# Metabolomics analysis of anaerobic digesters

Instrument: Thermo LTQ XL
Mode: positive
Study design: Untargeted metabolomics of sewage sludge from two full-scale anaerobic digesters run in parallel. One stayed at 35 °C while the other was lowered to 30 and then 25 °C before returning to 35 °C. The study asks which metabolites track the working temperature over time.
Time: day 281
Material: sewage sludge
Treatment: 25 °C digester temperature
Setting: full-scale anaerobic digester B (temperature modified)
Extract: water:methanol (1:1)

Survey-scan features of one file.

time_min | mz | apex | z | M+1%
16.46 | 199.180 | 9.1e3 | - | -
16.46 | 330.896 | 8.6e3 | - | -
16.47 | 287.116 | 6.6e4 | - | -
16.47 | 81.520 | 1.0e4 | - | -
16.47 | 242.087 | 9.2e3 | - | -
16.49 | 101.071 | 4.8e4 | - | -
16.50 | 98.975 | 3.7e4 | - | -
16.50 | 164.117 | 1.8e4 | - | -
16.50 | 104.107 | 1.5e4 | - | -
16.52 | 164.114 | 4.5e4 | - | -
16.53 | 286.119 | 1.9e4 | - | -
16.53 | 167.963 | 1.1e4 | - | -
16.53 | 267.172 | 9.2e3 | - | -
16.55 | 163.132 | 8.1e3 | - | -
16.56 | 201.019 | 1.0e4 | - | -
16.58 | 158.996 | 3.3e5 | - | -
16.58 | 155.154 | 9.9e3 | - | -
16.58 | 302.305 | 9.3e3 | - | -
16.59 | 138.938 | 2.3e4 | - | -
16.62 | 74.096 | 1.2e5 | - | -
16.62 | 81.520 | 1.3e4 | - | -
16.62 | 204.141 | 1.2e4 | - | -
16.62 | 306.263 | 1.0e4 | - | -
16.62 | 321.130 | 8.3e3 | - | -
16.64 | 87.091 | 7.6e4 | - | -
16.64 | 202.027 | 1.6e4 | - | -
16.64 | 286.121 | 9.3e3 | - | -
16.64 | 217.104 | 8.4e3 | - | -
16.65 | 112.895 | 2.4e4 | - | -
16.65 | 158.984 | 1.8e4 | - | -
16.65 | 168.122 | 1.2e4 | - | -
16.65 | 199.001 | 9.4e3 | - | -
16.67 | 287.116 | 6.9e4 | 1 | 15
16.67 | 176.139 | 2.6e4 | - | -
16.67 | 183.047 | 1.2e4 | - | -
16.67 | 508.331 | 1.1e4 | - | -
16.67 | 59.062 | 9.0e3 | - | -
16.67 | 90.525 | 8.7e3 | - | -
16.67 | 261.130 | 7.9e3 | - | -
16.68 | 158.012 | 1.9e5 | - | -
16.68 | 325.073 | 2.5e4 | - | -
16.68 | 356.472 | 8.6e3 | - | -
16.70 | 158.996 | 2.9e5 | - | -
16.71 | 165.050 | 1.1e4 | - | -
16.73 | 146.094 | 1.1e4 | - | -
16.74 | 158.986 | 1.6e4 | - | -
16.74 | 256.951 | 1.6e4 | - | -
16.74 | 98.000 | 8.8e3 | - | -
16.74 | 114.892 | 8.3e3 | - | -
16.76 | 287.116 | 7.9e4 | - | -
16.76 | 118.086 | 3.6e4 | - | -
16.76 | 77.071 | 3.0e4 | - | -
16.76 | 279.158 | 2.8e4 | - | -
16.76 | 414.321 | 2.5e4 | - | -
16.76 | 146.093 | 2.4e4 | - | -
16.76 | 117.113 | 1.8e4 | - | -
16.76 | 105.042 | 1.6e4 | - | -
16.76 | 150.094 | 1.5e4 | - | -
16.76 | 256.948 | 1.5e4 | - | -
16.76 | 261.131 | 1.2e4 | - | -
16.76 | 568.331 | 1.1e4 | - | -
16.76 | 232.929 | 1.0e4 | - | -
16.76 | 191.022 | 1.0e4 | - | -
16.76 | 365.157 | 9.5e3 | - | -
16.76 | 146.099 | 8.6e3 | - | -
16.77 | 98.975 | 2.0e4 | - | -
16.77 | 197.955 | 1.0e4 | - | -
16.79 | 200.019 | 2.1e4 | - | -
16.80 | 104.992 | 1.8e4 | - | -
16.80 | 268.102 | 1.7e4 | - | -
16.80 | 164.079 | 1.2e4 | - | -
16.80 | 164.140 | 1.1e4 | - | -
16.80 | 286.120 | 1.1e4 | - | -
16.82 | 200.013 | 9.6e3 | - | -
16.83 | 144.981 | 3.9e4 | - | -
16.83 | 305.157 | 9.0e3 | - | -
16.84 | 326.067 | 1.3e4 | - | -
16.84 | 105.042 | 1.1e4 | - | -
16.84 | 164.123 | 8.1e3 | - | -
16.86 | 370.295 | 1.9e4 | - | -
16.86 | 208.990 | 9.9e3 | - | -
16.87 | 109.076 | 8.2e3 | - | -
16.89 | 158.987 | 1.4e4 | - | -
16.89 | 240.015 | 9.7e3 | - | -
16.89 | 207.159 | 9.5e3 | - | -
16.89 | 436.944 | 9.5e3 | - | -
16.90 | 356.472 | 9.0e3 | - | -
16.92 | 81.520 | 1.4e4 | - | -
16.92 | 391.224 | 9.5e3 | - | -
16.93 | 223.005 | 1.0e4 | - | -
16.95 | 114.091 | 1.4e4 | - | -
16.95 | 458.351 | 1.4e4 | - | -
16.95 | 164.117 | 1.3e4 | - | -
16.95 | 61.047 | 1.2e4 | - | -
16.95 | 139.990 | 8.2e3 | - | -
16.96 | 74.096 | 1.2e5 | - | -
16.96 | 98.975 | 1.6e4 | - | -
16.96 | 202.019 | 1.4e4 | - | -
16.96 | 274.274 | 1.2e4 | - | -
16.96 | 168.123 | 1.1e4 | - | -
16.98 | 183.047 | 2.4e4 | - | -
16.98 | 112.895 | 2.0e4 | - | -
16.98 | 199.001 | 9.5e3 | - | -
16.99 | 204.141 | 1.7e4 | - | -
16.99 | 243.287 | 1.2e4 | - | -
16.99 | 503.376 | 9.1e3 | - | -
16.99 | 212.086 | 9.0e3 | - | -
17.01 | 204.994 | 2.3e4 | - | -
17.01 | 167.963 | 1.3e4 | - | -
17.01 | 286.108 | 1.0e4 | - | -
17.02 | 206.991 | 1.8e4 | - | -
17.02 | 256.947 | 1.1e4 | - | -
17.02 | 185.021 | 9.6e3 | - | -
17.04 | 98.975 | 2.8e4 | - | -
17.04 | 325.072 | 1.5e4 | - | -
17.04 | 358.012 | 9.4e3 | - | -
17.05 | 287.116 | 8.0e4 | - | -
17.05 | 384.082 | 2.2e4 | - | -
17.05 | 414.953 | 2.0e4 | - | -
17.05 | 150.094 | 9.2e3 | - | -
17.08 | 158.996 | 2.6e5 | - | -
17.08 | 241.528 | 1.4e4 | - | -
17.08 | 524.305 | 1.2e4 | - | -
17.08 | 146.099 | 8.3e3 | - | -
17.11 | 163.968 | 2.7e4 | - | -
17.13 | 146.094 | 2.2e4 | - | -
17.13 | 242.087 | 1.2e4 | - | -
17.13 | 256.952 | 9.6e3 | - | -
17.14 | 200.018 | 2.7e4 | - | -
17.14 | 60.045 | 1.2e4 | - | -
17.14 | 503.376 | 8.0e3 | - | -
17.16 | 326.066 | 1.4e4 | - | -
17.16 | 261.130 | 9.9e3 | - | -
17.17 | 158.012 | 1.6e5 | - | -
17.19 | 164.106 | 4.6e4 | - | -
17.23 | 98.975 | 2.0e4 | - | -
17.25 | 114.091 | 1.4e4 | - | -
17.25 | 139.988 | 1.0e4 | - | -
17.25 | 267.171 | 8.2e3 | - | -
17.25 | 81.520 | 8.1e3 | - | -
17.26 | 197.955 | 1.2e4 | - | -
17.26 | 524.306 | 1.1e4 | - | -
17.26 | 109.075 | 9.9e3 | - | -
17.26 | 65.019 | 9.5e3 | - | -
17.26 | 164.097 | 9.0e3 | - | -
17.29 | 193.143 | 9.0e3 | - | -
17.29 | 277.477 | 8.7e3 | - | -
17.29 | 306.263 | 8.5e3 | - | -
17.31 | 158.986 | 1.4e4 | - | -
17.34 | 98.975 | 2.1e4 | - | -
17.34 | 204.141 | 1.3e4 | - | -
17.34 | 200.042 | 9.1e3 | - | -
17.35 | 256.950 | 1.3e4 | - | -
17.35 | 262.981 | 8.7e3 | - | -
17.35 | 508.331 | 8.2e3 | - | -
17.37 | 551.354 | 8.6e3 | - | -
17.37 | 207.159 | 8.0e3 | - | -
17.38 | 150.094 | 1.3e4 | - | -
17.38 | 90.525 | 1.1e4 | - | -
17.38 | 139.989 | 8.8e3 | - | -
17.38 | 195.122 | 8.2e3 | - | -
17.40 | 105.042 | 1.5e4 | - | -
17.41 | 168.122 | 1.4e4 | - | -
17.41 | 199.180 | 8.9e3 | - | -
17.41 | 317.988 | 8.3e3 | - | -
17.43 | 330.336 | 9.5e3 | - | -
17.43 | 459.350 | 8.2e3 | - | -
17.44 | 96.921 | 1.4e4 | - | -
17.44 | 268.102 | 9.5e3 | - | -
17.45 | 87.091 | 1.7e4 | - | -
17.45 | 326.067 | 1.4e4 | - | -
17.45 | 114.091 | 1.2e4 | - | -
17.45 | 255.989 | 1.1e4 | - | -
17.45 | 104.107 | 1.1e4 | - | -
17.45 | 241.528 | 9.7e3 | - | -
17.45 | 590.426 | 9.0e3 | - | -
17.45 | 193.143 | 8.6e3 | - | -
17.47 | 112.895 | 1.9e4 | - | -
17.47 | 217.104 | 8.5e3 | - | -
17.48 | 524.305 | 1.4e4 | - | -
17.48 | 261.130 | 1.2e4 | - | -
17.48 | 165.050 | 1.1e4 | - | -
17.48 | 326.066 | 9.0e3 | - | -
17.48 | 474.973 | 8.2e3 | - | -
17.50 | 464.306 | 8.5e3 | - | -
17.51 | 204.141 | 1.1e4 | - | -
17.53 | 158.987 | 1.5e4 | - | -
17.53 | 302.305 | 8.0e3 | - | -
17.54 | 200.019 | 1.8e4 | - | -
17.54 | 286.108 | 1.3e4 | - | -
17.54 | 298.994 | 1.2e4 | - | -
17.56 | 98.975 | 3.1e4 | - | -
17.56 | 165.965 | 1.7e4 | - | -
17.56 | 146.099 | 1.1e4 | - | -
17.56 | 306.263 | 9.6e3 | - | -
17.56 | 60.057 | 9.5e3 | - | -
17.57 | 59.061 | 3.4e4 | - | -
17.57 | 170.128 | 1.9e4 | - | -
17.57 | 286.106 | 1.2e4 | - | -
17.59 | 59.059 | 3.1e4 | - | -
17.59 | 117.113 | 2.0e4 | - | -
17.60 | 146.094 | 1.2e4 | - | -
17.62 | 286.119 | 3.6e4 | - | -
17.62 | 289.112 | 1.1e4 | - | -
17.62 | 124.087 | 1.1e4 | - | -
17.62 | 568.330 | 1.0e4 | - | -
17.62 | 307.488 | 8.2e3 | - | -
17.63 | 146.980 | 2.1e4 | - | -
17.63 | 183.047 | 1.9e4 | - | -
17.63 | 256.951 | 9.3e3 | - | -
17.63 | 288.117 | 9.2e3 | - | -
17.65 | 112.895 | 2.4e4 | - | -
17.65 | 208.990 | 9.5e3 | - | -
17.66 | 158.984 | 2.0e4 | - | -
17.66 | 325.073 | 1.6e4 | - | -
17.66 | 159.999 | 8.4e3 | - | -
17.66 | 199.180 | 8.0e3 | - | -
17.68 | 590.425 | 1.0e4 | - | -
17.68 | 207.159 | 1.0e4 | - | -
17.68 | 183.061 | 8.4e3 | - | -
17.71 | 191.022 | 1.0e4 | - | -
17.71 | 59.067 | 9.2e3 | - | -
17.72 | 240.015 | 1.0e4 | - | -
17.74 | 146.095 | 1.1e4 | - | -
17.74 | 153.090 | 8.9e3 | - | -
17.75 | 165.109 | 1.9e5 | - | -
17.75 | 164.119 | 1.3e4 | - | -
17.75 | 243.287 | 1.0e4 | - | -
17.77 | 74.096 | 1.1e5 | - | -
17.77 | 83.060 | 9.9e3 | - | -
17.77 | 66.149 | 8.9e3 | - | -
17.77 | 59.053 | 8.2e3 | - | -
17.78 | 480.280 | 1.1e4 | - | -
17.80 | 268.097 | 1.7e4 | - | -
17.80 | 200.018 | 1.5e4 | - | -
17.80 | 164.140 | 1.4e4 | - | -
17.80 | 206.991 | 1.3e4 | - | -
17.81 | 241.528 | 1.3e4 | - | -
17.81 | 223.005 | 8.4e3 | - | -
17.81 | 164.096 | 8.1e3 | - | -
17.83 | 118.086 | 2.7e4 | - | -
17.83 | 166.113 | 1.2e4 | - | -
17.83 | 330.336 | 8.8e3 | - | -
17.83 | 165.050 | 8.8e3 | - | -
17.83 | 277.477 | 8.7e3 | - | -
17.84 | 164.107 | 4.8e4 | - | -
17.84 | 98.975 | 1.4e4 | - | -
17.84 | 105.042 | 1.3e4 | - | -
17.84 | 302.305 | 9.1e3 | - | -
17.84 | 464.303 | 8.1e3 | - | -
17.86 | 317.989 | 8.1e3 | - | -
17.89 | 200.042 | 9.4e3 | - | -
17.89 | 199.001 | 8.4e3 | - | -
17.90 | 164.116 | 2.5e4 | - | -
17.90 | 178.125 | 2.3e4 | - | -
17.90 | 305.157 | 8.5e3 | - | -
17.92 | 267.172 | 1.2e4 | - | -
17.92 | 590.425 | 9.5e3 | - | -
17.92 | 411.322 | 9.2e3 | - | -
17.93 | 158.996 | 2.5e5 | - | -
17.93 | 164.107 | 5.8e4 | - | -
17.93 | 98.975 | 2.5e4 | - | -
17.93 | 286.107 | 1.2e4 | - | -
17.93 | 164.079 | 1.1e4 | - | -
17.93 | 262.981 | 1.0e4 | - | -
17.95 | 242.087 | 8.2e3 | - | -
17.96 | 60.057 | 1.1e4 | - | -
17.96 | 60.045 | 8.9e3 | - | -
17.96 | 197.955 | 8.2e3 | - | -
17.98 | 325.072 | 1.6e4 | - | -
17.98 | 114.091 | 1.3e4 | - | -
17.99 | 81.987 | 4.8e4 | - | -
17.99 | 302.305 | 9.8e3 | - | -
17.99 | 256.952 | 9.7e3 | - | -
18.01 | 326.068 | 1.7e4 | - | -
18.01 | 406.202 | 1.0e4 | - | -
18.01 | 124.086 | 8.4e3 | - | -
18.05 | 109.076 | 1.2e4 | - | -
18.07 | 158.996 | 2.7e5 | - | -
18.07 | 105.042 | 1.8e4 | - | -
18.07 | 139.990 | 8.4e3 | - | -
18.08 | 60.063 | 3.0e4 | - | -
18.08 | 114.091 | 1.8e4 | - | -
18.08 | 455.347 | 1.6e4 | - | -
18.08 | 96.921 | 1.2e4 | - | -
18.08 | 167.963 | 1.1e4 | - | -
18.10 | 165.109 | 2.0e5 | - | -
18.10 | 114.892 | 1.2e4 | - | -
18.10 | 208.990 | 8.2e3 | - | -
18.11 | 306.263 | 1.1e4 | - | -
18.13 | 255.989 | 1.2e4 | - | -
18.13 | 158.985 | 1.2e4 | - | -
18.13 | 195.122 | 8.9e3 | - | -
18.14 | 164.112 | 6.5e4 | - | -
18.14 | 286.106 | 1.3e4 | - | -
18.14 | 200.027 | 1.2e4 | - | -
18.14 | 286.122 | 9.1e3 | - | -
18.16 | 140.001 | 3.8e5 | - | -
18.17 | 150.094 | 1.4e4 | - | -
18.17 | 289.113 | 8.8e3 | - | -
18.19 | 287.116 | 8.7e4 | - | -
18.19 | 213.935 | 9.7e3 | - | -
18.20 | 325.073 | 1.8e4 | - | -
18.20 | 104.107 | 1.3e4 | - | -
18.20 | 64.015 | 8.8e3 | - | -
18.21 | 74.096 | 1.3e5 | - | -
18.24 | 204.995 | 1.3e4 | - | -
18.26 | 164.107 | 6.3e4 | - | -
18.26 | 200.018 | 1.8e4 | - | -
18.26 | 98.975 | 1.4e4 | - | -
18.26 | 59.061 | 1.1e4 | - | -
18.27 | 105.042 | 1.6e4 | - | -
18.29 | 98.975 | 1.4e4 | - | -
18.29 | 139.991 | 1.0e4 | - | -
18.30 | 181.028 | 3.9e5 | - | -
18.30 | 330.337 | 8.8e3 | - | -
18.30 | 378.322 | 8.7e3 | - | -
18.30 | 358.368 | 8.0e3 | - | -
18.32 | 146.093 | 2.0e4 | - | -
18.32 | 198.950 | 1.2e4 | - | -
18.32 | 464.305 | 9.0e3 | - | -
18.32 | 590.425 | 8.5e3 | - | -
18.32 | 131.162 | 8.1e3 | - | -
18.33 | 77.071 | 1.7e4 | - | -
18.33 | 326.067 | 1.6e4 | - | -
18.33 | 80.993 | 1.1e4 | - | -
18.35 | 286.118 | 3.0e4 | - | -
18.35 | 411.321 | 8.8e3 | - | -
18.36 | 140.001 | 3.9e5 | - | -
18.36 | 165.109 | 2.0e5 | - | -
18.36 | 274.273 | 1.3e4 | - | -
18.36 | 200.028 | 1.2e4 | - | -
18.38 | 101.071 | 6.1e4 | - | -
18.38 | 524.305 | 1.2e4 | - | -
18.38 | 199.000 | 8.6e3 | - | -
18.41 | 414.953 | 1.6e4 | - | -
18.42 | 158.996 | 1.8e5 | 1 | 3
18.42 | 287.116 | 1.0e5 | 1 | 16
18.42 | 117.113 | 2.1e4 | - | -
18.42 | 98.975 | 1.7e4 | - | -
18.42 | 114.091 | 1.2e4 | - | -
18.42 | 153.089 | 9.7e3 | - | -
18.42 | 256.952 | 8.3e3 | - | -
18.44 | 200.018 | 2.0e4 | - | -
18.44 | 286.106 | 1.6e4 | - | -
18.44 | 65.019 | 1.3e4 | - | -
18.44 | 82.970 | 1.2e4 | - | -
18.44 | 365.157 | 8.9e3 | - | -
18.44 | 194.708 | 8.5e3 | - | -
18.44 | 167.110 | 8.4e3 | - | -
18.45 | 199.180 | 1.0e4 | - | -
18.45 | 277.478 | 8.9e3 | - | -
18.47 | 268.102 | 1.4e4 | - | -
18.48 | 218.033 | 1.3e5 | - | -
18.50 | 166.113 | 1.5e4 | - | -
18.50 | 326.067 | 1.1e4 | - | -
18.50 | 503.376 | 9.2e3 | - | -
18.50 | 202.018 | 8.3e3 | - | -
18.51 | 104.992 | 1.5e4 | - | -
18.51 | 96.921 | 1.3e4 | - | -
18.53 | 146.099 | 1.2e4 | - | -
18.53 | 267.171 | 9.4e3 | - | -
18.56 | 158.996 | 1.6e5 | - | -
18.56 | 166.114 | 1.3e4 | - | -
18.56 | 164.140 | 1.1e4 | - | -
18.56 | 464.306 | 9.7e3 | - | -
18.56 | 153.089 | 9.4e3 | - | -
18.56 | 305.156 | 9.0e3 | - | -
18.57 | 77.071 | 2.2e4 | - | -
18.57 | 164.140 | 8.8e3 | - | -
18.57 | 328.320 | 8.3e3 | - | -
18.59 | 480.279 | 1.4e4 | - | -
18.60 | 165.109 | 1.9e5 | - | -
18.60 | 98.975 | 2.2e4 | - | -
18.60 | 155.154 | 1.2e4 | - | -
18.63 | 262.981 | 1.0e4 | - | -
18.65 | 568.332 | 8.5e3 | - | -
18.66 | 112.895 | 2.4e4 | - | -
18.66 | 256.952 | 8.1e3 | - | -
18.68 | 181.028 | 3.9e5 | - | -
18.68 | 192.141 | 5.5e4 | - | -
18.68 | 435.250 | 2.2e4 | - | -
18.68 | 286.107 | 1.5e4 | - | -
18.68 | 243.287 | 1.1e4 | - | -
18.69 | 268.097 | 2.4e4 | - | -
18.69 | 202.027 | 1.1e4 | - | -
18.69 | 66.149 | 9.8e3 | - | -
18.69 | 208.990 | 9.1e3 | - | -
18.71 | 101.071 | 6.1e4 | - | -
18.71 | 164.116 | 2.4e4 | - | -
18.72 | 165.109 | 1.9e5 | - | -
18.72 | 118.086 | 2.4e4 | - | -
18.72 | 590.424 | 1.1e4 | - | -
18.74 | 164.102 | 2.0e4 | - | -
18.74 | 82.970 | 1.2e4 | - | -
18.74 | 124.086 | 9.8e3 | - | -
18.77 | 222.005 | 1.9e4 | - | -
18.77 | 104.992 | 1.6e4 | - | -
18.77 | 164.079 | 1.4e4 | - | -
18.77 | 289.113 | 9.6e3 | - | -
